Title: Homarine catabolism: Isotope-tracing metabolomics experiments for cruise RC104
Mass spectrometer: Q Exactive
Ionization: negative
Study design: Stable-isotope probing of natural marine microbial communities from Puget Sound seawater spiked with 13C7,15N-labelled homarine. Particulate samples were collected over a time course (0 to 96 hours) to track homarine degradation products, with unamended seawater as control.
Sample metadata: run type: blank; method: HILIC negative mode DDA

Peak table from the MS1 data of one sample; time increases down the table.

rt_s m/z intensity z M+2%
5 61.9870 3.2e6 - -
6 105.9881 1.3e5 - -
9 84.9498 3.8e5 - -
11 82.9528 9.6e5 - -
15 61.0005 1.2e5 - -
20 61.0167 8.1e4 - -
21 212.0938 9.6e4 - -
29 214.0806 1.2e5 - -
39 214.0806 1.4e5 - -
41 61.0008 8.7e4 - -
53 61.0007 1.2e5 - -
57 61.0167 1.2e5 - -
62 61.9870 1.4e6 - -
62 214.0806 1.4e5 - -
62 188.9384 1.3e5 - -
63 61.1149 1.2e5 - -
63 145.0507 8.1e4 - -
64 107.0350 2.4e5 - -
64 61.0005 1.2e5 - -
67 122.9662 1.4e5 - -
69 214.0806 1.3e5 - -
72 228.9312 1.2e5 - -
72 61.1149 9.8e4 - -
74 162.9590 1.4e5 - -
74 122.9663 1.4e5 - -
75 100.9842 2.6e5 - -
79 80.0104 9.5e4 - -
80 351.0443 1.1e5 - -
82 301.0476 1.4e5 1 -
82 61.0006 1.2e5 - -
82 61.1149 8.8e4 - -
86 237.0349 1.5e5 - -
86 61.0173 8.1e4 - -
88 61.9870 1.7e6 - -
88 214.0806 1.3e5 - -
90 223.0192 4.6e5 1 -
95 157.1223 1.6e5 1 -
95 61.0007 1.3e5 - -
96 214.0805 1.4e5 - -
98 106.0397 1.6e6 1 -
98 61.0167 1.2e5 - -
102 61.9870 7.3e6 - -
102 107.0349 7.2e5 - -
102 109.0394 4.4e5 - -
102 121.0506 2.8e5 - -
102 82.0397 2.7e5 - -
102 132.0555 2.5e5 - -
102 145.0508 1.8e5 - -
102 92.0240 1.6e5 - -
102 163.0614 1.3e5 - -
102 122.0347 1.3e5 - -
102 131.0351 1.3e5 - -
102 136.0503 1.2e5 - -
102 120.0554 1.2e5 - -
102 134.0347 1.1e5 - -
102 133.0507 1.1e5 - -
102 148.0504 1.0e5 - -
102 124.0504 8.8e4 - -
102 105.0445 8.3e4 - -
103 143.1066 2.2e5 - -
107 214.0807 1.3e5 - -
109 61.1150 8.1e4 - -
111 93.0332 1.0e5 - -
111 92.0240 9.7e4 - -
113 185.0269 1.6e5 1 -
113 129.0908 1.4e5 1 -
114 207.0114 4.4e5 - -
115 183.0112 3.3e5 1 3
119 227.0919 9.9e4 1 -
120 61.0003 8.7e4 - -
123 81.0445 3.9e5 - -
125 61.1150 8.8e4 - -
129 115.0751 1.9e6 1 1
129 61.0005 1.2e5 - -
130 171.0111 5.8e5 - -
133 61.0167 1.1e5 - -
137 91.0207 1.1e6 - -
138 139.0058 4.4e5 1 -
138 81.0445 3.5e5 - -
142 225.1602 9.4e4 1 -
144 101.0594 9.9e5 1 -
144 233.1024 4.2e5 - -
144 265.1290 2.5e5 - -
144 203.0554 1.3e5 - -
144 199.0604 1.3e5 - -
145 107.0350 2.3e5 - -
145 209.0447 1.2e5 - -
146 61.9870 2.2e6 - -
146 62.9960 1.6e6 - -
146 214.0806 1.4e5 - -
146 92.0240 9.7e4 - -
149 61.9952 1.5e6 - -
149 109.0093 1.0e5 - -
150 61.1149 8.3e4 - -
152 61.9870 1.1e6 - -
153 132.0555 1.2e5 - -
154 145.0508 8.0e4 - -
156 61.9953 1.5e6 - -
159 61.0007 1.1e5 - -
161 61.9870 8.3e5 - -
161 121.0282 1.2e5 - -
163 96.9587 2.2e5 - -
171 214.0809 1.5e5 - -
171 92.0240 8.6e4 - -
176 61.9870 8.4e5 - -
177 61.1150 1.0e5 - -
178 106.0397 1.4e6 1 -
178 107.0350 2.4e5 - -
178 91.0288 1.7e5 - -
178 132.0555 1.4e5 - -
178 145.0508 9.9e4 - -
180 61.9953 1.6e6 - -
180 124.9901 3.8e5 - -
180 214.0802 1.4e5 - -
180 194.9050 1.1e5 - -
182 62.9960 1.7e6 - -
183 61.0168 1.6e5 - -
186 61.9870 8.5e5 - -
186 116.9272 8.2e5 - -
186 117.9274 8.8e4 - -
188 82.0397 1.3e5 - -
190 61.9870 8.5e5 - -
190 81.0445 3.6e5 - -
190 61.0007 1.2e5 - -
199 106.0397 1.6e6 1 -
199 107.0350 2.8e5 - -
199 132.0554 1.7e5 1 -
199 145.0508 1.1e5 - -
199 120.0554 9.9e4 - -
199 105.0444 8.0e4 - -
200 61.9870 7.7e5 - -
205 61.9870 8.7e5 - -
208 214.0803 1.2e5 - -
208 61.0007 1.1e5 - -
209 61.1150 8.9e4 - -
211 81.0444 3.9e5 - -
211 61.0005 1.3e5 - -
213 61.9870 8.5e5 - -
213 61.0166 8.7e4 - -
215 233.0660 3.3e5 - -
215 87.0438 2.6e5 1 -
219 168.9983 1.3e5 - -
219 61.0006 1.2e5 - -
220 214.0805 1.7e5 - -
221 61.9952 2.0e6 - -
221 61.9870 1.0e6 - -
221 61.0167 1.2e5 - -
222 62.9960 2.0e6 1 -
223 137.0344 1.2e5 1 -
225 61.9951 2.2e6 - -
225 106.0397 1.5e6 1 -
225 83.0237 5.0e5 - -
225 107.0350 2.7e5 - -
225 109.0394 2.5e5 1 -
225 91.0288 2.0e5 1 -
225 132.0555 1.6e5 - -
225 92.0240 1.2e5 - -
225 82.0285 1.2e5 - -
225 120.0554 1.0e5 - -
225 111.0550 8.7e4 - -
225 105.0445 8.6e4 - -
225 123.0551 8.1e4 - -
226 61.9870 1.1e6 - -
226 82.0397 1.6e5 - -
226 141.0002 1.1e5 1 -
226 145.0508 1.0e5 - -
226 65.0132 8.9e4 - -
227 61.9953 2.0e6 - -
227 61.1150 1.5e5 - -
229 214.0806 1.7e5 - -
233 76.9687 1.6e5 - -
233 61.0004 1.6e5 - -
233 61.0167 1.2e5 - -
235 61.9953 1.7e6 - -
237 110.9744 2.0e5 - -
239 61.0005 1.4e5 - -
241 61.0167 1.2e5 - -
245 61.9951 1.8e6 1 1
245 62.9960 1.6e6 - -
247 212.0942 1.0e5 - -
248 214.0807 1.3e5 - -
251 61.0004 1.3e5 - -
265 214.0806 1.3e5 - -
265 96.9761 9.3e4 - -
268 81.0444 3.9e5 - -
268 212.0935 1.1e5 - -
269 61.0007 1.1e5 - -
269 61.1150 1.0e5 - -
274 214.0808 1.3e5 - -
276 61.9870 9.9e5 - -
276 212.0545 1.0e5 - -
277 61.0168 1.4e5 - -
277 76.9687 1.4e5 - -
281 61.9870 1.0e6 - -
286 162.9590 1.0e5 - -
290 61.0164 8.1e4 - -
292 61.0007 9.0e4 - -
294 214.0805 1.4e5 - -
296 61.9870 2.0e6 - -
298 61.9953 1.5e6 - -
